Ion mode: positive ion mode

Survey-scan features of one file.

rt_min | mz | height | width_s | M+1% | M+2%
16.40 | 895.486 | 2.3e1 | 6 | - | -
16.41 | 788.604 | 7.9e1 | 6 | - | -
16.41 | 142.094 | 4.4e1 | 8 | - | -
16.41 | 789.618 | 4.3e1 | 4 | - | -
16.41 | 793.560 | 4.3e1 | 6 | 38 | -
16.41 | 749.536 | 3.5e1 | 3 | - | -
16.41 | 105.955 | 3.2e1 | 28 | - | -
16.41 | 170.095 | 2.7e1 | 7 | - | -
16.42 | 744.579 | 8.8e1 | 6 | 39 | -
16.42 | 754.516 | 4.9e1 | 7 | - | -
16.42 | 182.186 | 2.6e1 | 12 | - | -
16.43 | 177.051 | 3.6e1 | 4 | - | -
16.45 | 780.541 | 2.6e1 | 8 | - | -
16.45 | 755.524 | 2.6e1 | 6 | - | -
16.45 | 739.529 | 2.3e1 | 7 | - | -
16.46 | 295.261 | 5.1e1 | 5 | - | -
16.46 | 749.546 | 3.6e1 | 2 | - | -
16.46 | 623.272 | 3.5e1 | 6 | - | -
16.46 | 885.550 | 3.9e1 | 9 | - | -
16.46 | 611.470 | 3.1e1 | 4 | - | -
16.47 | 700.550 | 8.2e1 | 6 | 48 | 20
16.47 | 813.510 | 3.7e1 | 4 | - | -
16.48 | 705.516 | 3.2e1 | 5 | - | -
16.48 | 808.549 | 3.2e1 | 4 | - | -
16.49 | 661.490 | 2.7e1 | 3 | - | -
16.49 | 937.579 | 2.3e1 | 6 | - | -
16.50 | 440.347 | 2.4e1 | 4 | - | -
16.51 | 433.324 | 2.3e1 | 5 | - | -
16.52 | 579.261 | 6.0e1 | 3 | - | -
16.52 | 188.960 | 3.3e1 | 5 | - | -
16.52 | 578.241 | 2.5e1 | 4 | - | -
16.54 | 612.500 | 7.4e1 | 7 | - | -
16.54 | 617.448 | 3.2e1 | 8 | - | -
16.54 | 655.279 | 2.9e1 | 6 | - | -
16.54 | 182.189 | 2.9e1 | 5 | - | -
16.55 | 762.513 | 3.9e1 | 5 | - | -
16.55 | 229.142 | 2.9e1 | 9 | - | -
16.55 | 367.223 | 2.7e1 | 3 | - | -
16.55 | 181.120 | 2.6e1 | 5 | - | -
16.56 | 583.433 | 3.3e1 | 3 | 58 | -
